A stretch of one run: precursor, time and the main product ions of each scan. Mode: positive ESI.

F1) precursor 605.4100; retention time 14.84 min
# Ion m/z	RelativeIntensity %
577.046	37
564.477	27
561.540	23
530.038	23
529.444	100
520.489	28
506.461	32
449.365	28
439.262	25
438.249	24
438.164	23
415.223	23
391.914	27
295.077	28
265.965	42
261.121	48
237.107	27
123.116	52
89.063	57
69.069	29
59.048	42

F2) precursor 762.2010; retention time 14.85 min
# Ion m/z	RelativeIntensity %
762.208	45
722.414	21
714.632	29
673.488	33
593.402	27
523.138	22
508.129	20
506.106	20
458.804	21
431.076	39
430.100	59
417.033	22
416.057	26
379.225	39
369.119	22
356.060	21
355.076	22
351.239	31
343.021	39
342.014	20
298.105	44
297.099	25
284.063	32
283.048	100
282.049	23
281.057	21
281.047	20
244.159	22
240.276	48
224.070	24
224.060	22
223.081	30
194.082	19
147.060	20

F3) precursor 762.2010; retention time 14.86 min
# Ion m/z	RelativeIntensity %
762.211	100
752.083	65
751.428	33
745.233	39
740.116	32
718.628	38
655.627	52
634.662	35
577.803	32
577.433	38
507.104	50
505.129	36
505.109	38
504.103	56
490.324	41
435.093	41
429.108	47
420.381	35
419.041	32
415.096	82
409.269	80
389.034	41
357.070	38
331.227	32
325.186	32
311.290	35
302.209	32
297.108	30
283.055	83
283.041	30
282.059	47
282.049	30
281.052	30
173.120	41
147.060	42
83.086	47

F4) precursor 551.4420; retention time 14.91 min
# Ion m/z	RelativeIntensity %
507.266	39
440.206	41
384.201	69
383.167	37
353.056	39
335.204	43
314.337	39
268.118	45
265.857	39
229.084	53
218.951	100

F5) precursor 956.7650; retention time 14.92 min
# Ion m/z	RelativeIntensity %
956.770	100
921.029	7
920.039	8
913.708	5
903.631	8
865.710	5
805.528	5
781.588	7
777.382	7
729.514	5
658.517	5
289.180	5

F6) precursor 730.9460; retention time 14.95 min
# Ion m/z	RelativeIntensity %
726.518	45
717.696	45
713.587	80
702.441	48
663.562	57
659.393	41
657.563	41
657.419	45
628.548	43
626.986	41
615.569	59
605.263	75
545.561	43
545.497	55
501.495	61
399.333	68
351.176	45
323.228	43
305.251	100
255.153	41
252.135	43
107.964	57

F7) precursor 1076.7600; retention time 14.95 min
# Ion m/z	RelativeIntensity %
1014.003	74
932.196	74
880.519	70
876.161	67
519.447	100
372.108	78
282.055	78

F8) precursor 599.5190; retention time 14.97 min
# Ion m/z	RelativeIntensity %
559.496	60
558.490	60
516.932	70
511.286	73
508.339	60
424.780	87
389.217	63
350.349	73
262.076	93
231.141	100
227.180	77
226.103	77
192.948	90
177.111	73
169.154	70

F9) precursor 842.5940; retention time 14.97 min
# Ion m/z	RelativeIntensity %
807.713	31
757.194	32
742.639	31
707.173	56
674.429	32
656.442	32
629.597	44
606.477	59
587.424	34
583.589	31
391.324	31
376.339	100
347.212	31
335.229	44
207.054	32

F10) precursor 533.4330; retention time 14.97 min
# Ion m/z	RelativeIntensity %
490.301	48
473.323	52
351.237	45
295.201	55
249.176	50
89.064	100

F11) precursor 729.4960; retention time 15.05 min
# Ion m/z	RelativeIntensity %
698.463	27
683.290	27
669.424	27
641.412	30
621.410	30
620.401	30
563.363	32
537.500	36
477.987	32
380.750	30
343.189	100
341.277	32
331.096	29
321.703	55
250.119	30
247.139	85
206.096	30

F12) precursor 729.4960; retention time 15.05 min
# Ion m/z	RelativeIntensity %
729.496	100
717.408	36
699.102	36
688.985	61
679.471	71
670.137	38
663.460	42
613.289	36
604.976	53
581.558	34
563.378	46
525.842	88
466.298	40
416.274	34
374.343	34
313.189	40
243.157	48
183.203	38
113.046	48
64.982	44
59.047	34

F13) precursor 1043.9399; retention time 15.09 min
# Ion m/z	RelativeIntensity %
807.515	5
534.458	26
533.459	100
533.435	19
264.138	10
243.180	7

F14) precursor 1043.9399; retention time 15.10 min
# Ion m/z	RelativeIntensity %
861.468	5
761.577	5
739.507	5
534.456	35
533.448	100
524.305	7
519.406	5
451.202	5
321.713	5
259.090	5
187.113	5

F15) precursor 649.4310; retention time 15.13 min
# Ion m/z	RelativeIntensity %
632.607	66
611.459	83
283.169	83
231.069	72
133.083	100

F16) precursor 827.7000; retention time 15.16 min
# Ion m/z	RelativeIntensity %
827.709	74
765.852	36
760.512	44
743.969	38
741.027	70
740.313	54
696.464	48
675.015	30
641.547	49
629.600	31
548.392	30
522.353	33
505.284	39
445.267	33
413.185	33
379.067	33
59.052	100

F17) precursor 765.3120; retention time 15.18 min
# Ion m/z	RelativeIntensity %
680.405	32
613.941	38
595.815	32
582.699	100
566.595	39
513.000	36
479.205	45
469.779	32
428.413	43
317.200	43

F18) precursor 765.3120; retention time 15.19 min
# Ion m/z	RelativeIntensity %
745.828	62
735.493	71
693.383	59
647.478	56
534.938	53
534.464	79
434.086	65
320.895	82
311.138	59
259.141	100
208.886	59
117.086	65

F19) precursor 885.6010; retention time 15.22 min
# Ion m/z	RelativeIntensity %
885.611	47
863.642	47
862.074	100
857.608	63
730.521	53
658.557	50
531.374	89
306.187	58
267.936	47
237.113	47
213.064	47

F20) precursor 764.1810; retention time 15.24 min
# Ion m/z	RelativeIntensity %
764.177	100
749.775	6
719.490	6
715.465	8
701.550	6
683.659	8
680.543	6
642.365	9
639.613	8
621.436	10
597.368	6
575.385	5
565.038	6
554.174	6
547.355	6
537.521	9
535.447	5
534.170	6
501.354	6
460.164	10
432.109	7
380.168	6

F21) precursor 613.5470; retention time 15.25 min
# Ion m/z	RelativeIntensity %
573.316	51
486.300	51
434.070	49
415.256	62
376.237	72
335.240	100
247.247	54
208.068	49
89.061	77

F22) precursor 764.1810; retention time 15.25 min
# Ion m/z	RelativeIntensity %
764.175	100
725.107	5
701.513	7
682.942	6
679.449	5
672.493	7
647.812	5
647.654	7
635.443	7
628.593	5
467.310	5
433.094	9
325.177	12
265.172	6

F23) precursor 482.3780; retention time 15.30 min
# Ion m/z	RelativeIntensity %
442.327	7
442.306	11
441.305	100
315.150	5
283.181	6
281.172	5
251.058	6
245.077	6
213.043	12
177.110	5
155.968	4
133.087	4
133.079	5
115.019	7
99.116	5

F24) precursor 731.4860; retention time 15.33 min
# Ion m/z	RelativeIntensity %
731.493	100
713.961	5
672.599	6
663.331	6
650.994	5
629.878	5
613.004	5
520.361	15
513.804	6
507.268	6
502.917	5
477.822	7
462.354	14
426.924	7
375.157	7
333.128	5
303.173	6
87.049	5

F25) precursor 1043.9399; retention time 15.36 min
# Ion m/z	RelativeIntensity %
998.369	4
767.528	4
744.093	15
540.845	4
534.457	24
533.455	100
533.423	7
523.229	5
436.079	5

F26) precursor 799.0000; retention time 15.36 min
# Ion m/z	RelativeIntensity %
781.614	31
734.946	100
697.555	41
575.394	41
533.464	52
532.381	41
461.156	56
220.953	34
216.932	31
134.118	54
53.009	38

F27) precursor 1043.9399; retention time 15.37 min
# Ion m/z	RelativeIntensity %
1003.855	4
982.081	5
590.845	4
534.460	49
533.481	21
533.461	100
458.729	9

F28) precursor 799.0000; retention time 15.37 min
# Ion m/z	RelativeIntensity %
797.331	23
772.359	24
725.504	23
685.593	24
672.893	29
666.368	22
614.555	29
614.457	24
607.659	100
605.371	23
604.404	26
551.691	34
533.439	24
495.261	23
473.325	24
266.843	32
186.122	35

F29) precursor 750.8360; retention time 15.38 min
# Ion m/z	RelativeIntensity %
750.841	100
736.467	5
728.520	5
710.989	3
663.534	4
655.852	3
647.507	4
580.958	5
573.564	3
554.337	3
459.451	3
450.952	3
350.259	3
343.230	3
276.912	7
255.234	6

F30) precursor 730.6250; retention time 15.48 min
# Ion m/z	RelativeIntensity %
730.629	100
714.972	27
713.358	13
710.962	16
704.471	17
697.423	21
671.592	18
611.395	22
595.105	14
564.348	15
540.354	13
499.351	13
381.840	20
311.054	24
274.324	14
231.095	14
173.156	27

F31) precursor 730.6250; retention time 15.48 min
# Ion m/z	RelativeIntensity %
700.956	45
690.586	53
688.455	47
662.455	50
580.316	45
562.969	47
554.954	50
547.324	53
489.813	50
448.771	47
410.251	70
399.259	47
255.165	100

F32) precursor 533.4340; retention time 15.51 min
# Ion m/z	RelativeIntensity %
516.360	69
487.299	62
476.304	100
449.283	86
404.268	72
397.263	76
270.146	86
174.029	69
117.065	62

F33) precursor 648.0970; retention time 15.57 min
# Ion m/z	RelativeIntensity %
608.395	37
607.398	48
607.379	35
556.422	4
552.341	27
551.352	19
551.327	100
496.276	11
495.272	25
343.059	5

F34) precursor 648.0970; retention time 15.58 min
# Ion m/z	RelativeIntensity %
648.096	16
608.399	31
607.391	55
552.350	11
552.335	10
551.330	100
495.265	26

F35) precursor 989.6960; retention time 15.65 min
# Ion m/z	RelativeIntensity %
989.709	100
888.522	20
874.030	23
851.578	19
733.556	18
730.966	15
604.420	16
551.794	15
505.103	19
407.993	15
237.126	29

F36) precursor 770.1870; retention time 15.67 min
# Ion m/z	RelativeIntensity %
712.026	50
702.551	25
685.575	47
539.506	35
458.096	35
452.085	100
451.478	25
405.020	28
362.929	25
281.287	25
215.151	51
183.988	29
107.965	25

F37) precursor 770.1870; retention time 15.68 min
# Ion m/z	RelativeIntensity %
770.185	100
732.546	5
729.566	4
653.319	6
637.404	4
627.584	7
608.425	4
600.897	4
571.872	5
542.153	6
499.335	4
385.080	5
330.977	4
219.886	4
205.085	3
177.119	4

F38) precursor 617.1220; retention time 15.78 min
# Ion m/z	RelativeIntensity %
605.598	40
577.520	42
515.461	40
435.275	65
367.228	44
360.062	46
359.069	100
272.100	42
269.075	69
245.121	50
223.131	37
205.960	56
115.077	40

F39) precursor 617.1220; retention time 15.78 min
# Ion m/z	RelativeIntensity %
549.768	57
493.086	51
445.425	69
435.463	51
359.083	57
359.051	60
348.197	100
311.290	57
297.278	71
261.112	71
254.943	77
247.126	51
243.954	80
164.918	91
123.940	51

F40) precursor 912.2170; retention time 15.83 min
# Ion m/z	RelativeIntensity %
912.211	100
901.014	10
871.770	11
845.552	13
817.111	10
793.519	14
779.523	9
755.640	9
597.568	9
596.909	14
595.045	18
512.158	9
434.089	11
433.080	12

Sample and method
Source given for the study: cover crops
Preparation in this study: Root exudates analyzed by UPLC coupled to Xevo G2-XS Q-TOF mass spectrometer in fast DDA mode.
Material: root exudate
Study: CoverCrop RootExudates LCMS/MS DDA
Tags: cover crops
Repository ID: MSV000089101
